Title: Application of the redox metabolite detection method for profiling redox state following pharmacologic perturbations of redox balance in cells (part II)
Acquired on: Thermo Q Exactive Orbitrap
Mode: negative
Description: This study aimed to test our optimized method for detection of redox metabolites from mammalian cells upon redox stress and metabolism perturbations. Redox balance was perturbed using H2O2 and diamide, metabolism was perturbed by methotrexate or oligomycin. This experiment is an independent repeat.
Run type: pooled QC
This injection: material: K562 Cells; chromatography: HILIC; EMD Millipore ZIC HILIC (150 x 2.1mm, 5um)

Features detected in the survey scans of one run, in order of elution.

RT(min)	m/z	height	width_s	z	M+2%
19.73	300.860	1.1e5	15	-	-
19.73	398.818	1.0e5	17	-	-
19.73	420.801	9.5e4	17	-	-
19.73	772.541	9.5e4	26	-	-
19.73	210.882	8.9e4	17	-	-
19.73	418.763	7.4e4	7	-	-
19.73	226.018	6.8e4	22	-	-
19.73	736.582	6.8e4	33	-	-
19.73	322.842	6.5e4	13	-	-
19.73	874.495	5.8e4	20	-	-
19.75	338.816	7.2e5	17	-	-
19.75	496.712	5.0e5	23	1	46
19.75	552.678	1.8e5	23	-	-
19.75	458.757	1.6e5	17	-	-
19.75	478.727	5.9e4	15	-	-
19.76	200.904	1.0e6	20	-	-
19.76	139.976	1.0e6	15	-	-
19.76	74.968	7.4e5	24	-	-
19.76	360.798	4.5e5	19	1	-
19.76	438.772	3.5e5	16	1	13
19.76	260.906	3.1e5	21	-	-
19.76	634.626	2.3e5	31	-	-
19.76	293.831	1.5e5	16	-	-
19.76	788.515	1.4e5	22	-	-
19.76	636.624	1.4e5	33	1	-
19.76	156.940	1.1e5	48	-	-
19.76	734.583	1.1e5	24	-	-
19.76	239.863	1.0e5	20	-	-
19.76	223.029	8.6e4	4	-	-
19.76	141.974	8.3e4	24	-	-
19.76	272.838	8.2e4	20	-	-
19.76	256.870	8.1e4	20	-	-
19.76	277.857	6.2e4	16	-	-
19.80	216.916	1.0e6	24	-	-
19.80	172.926	4.8e5	22	-	-
19.80	254.872	4.4e5	15	-	-
19.80	298.862	4.2e5	19	-	-
19.80	650.600	3.7e5	17	1	59
19.80	240.858	3.4e5	15	-	-
19.80	177.932	1.7e5	20	-	-
19.80	218.914	1.3e5	24	-	-
19.80	928.424	1.2e5	22	-	-
19.80	598.668	1.2e5	20	-	-
19.80	752.558	1.2e5	22	-	-
19.80	790.512	1.1e5	22	-	-
19.80	98.949	1.1e5	9	-	-
19.80	97.984	1.0e5	20	-	-
19.80	774.539	9.3e4	17	-	-
19.80	174.924	8.6e4	20	-	-
19.80	674.647	8.1e4	18	-	-
19.80	706.569	6.5e4	17	-	-
19.80	616.641	6.4e4	20	-	-
19.80	236.877	6.3e4	13	-	-
19.80	572.650	6.1e4	16	1	-
19.82	436.774	8.1e5	19	-	-
19.84	474.730	5.8e5	17	1	39
19.84	612.645	4.6e5	18	1	57
19.84	568.653	2.5e5	18	-	-
19.84	378.770	1.9e5	16	-	-
19.84	570.651	1.9e5	16	-	-
19.84	536.730	1.8e5	19	-	-
19.84	750.559	1.7e5	17	-	-
19.84	574.687	1.7e5	17	-	-
19.84	199.909	1.6e5	20	-	-
19.84	392.785	1.5e5	15	-	-
19.84	116.964	1.5e5	17	-	-
19.84	516.682	1.4e5	16	-	-
19.84	162.954	1.1e5	26	-	-
19.84	254.863	1.0e5	26	-	-
19.84	314.851	9.0e4	22	-	-
19.84	852.515	8.6e4	15	-	-
19.84	636.689	8.3e4	16	-	-
19.84	340.814	8.0e4	19	-	-
19.84	238.885	7.7e4	24	-	-
19.84	654.597	7.1e4	17	-	-
19.84	190.892	6.8e4	11	-	-
19.84	676.645	6.4e4	13	-	-
19.84	872.497	6.2e4	26	-	-
19.84	377.775	6.0e4	14	-	-
19.86	538.728	9.1e4	18	-	-
19.87	94.981	8.8e5	9	-	-
19.87	116.955	1.7e5	11	-	-
19.87	172.917	1.4e5	55	-	-
19.87	434.736	1.2e5	16	-	-
19.87	888.472	9.9e4	20	-	-
19.87	926.426	9.7e4	17	-	-
19.87	134.970	7.9e4	26	-	-
19.87	890.470	7.8e4	22	-	-
19.87	232.905	7.0e4	28	-	-
19.87	310.838	6.8e4	20	-	-
19.91	712.602	1.1e5	17	-	-
19.91	714.600	6.8e4	24	-	-
19.91	150.960	6.2e4	17	-	-
19.98	224.166	6.2e4	33	-	-
20.06	117.019	1.7e5	100	-	-
20.09	100.986	7.0e5	35	-	-
20.09	221.155	7.4e4	69	-	-
20.16	618.653	9.0e4	15	-	-
20.16	190.036	6.5e4	42	-	-
20.20	235.122	3.2e5	70	-	-
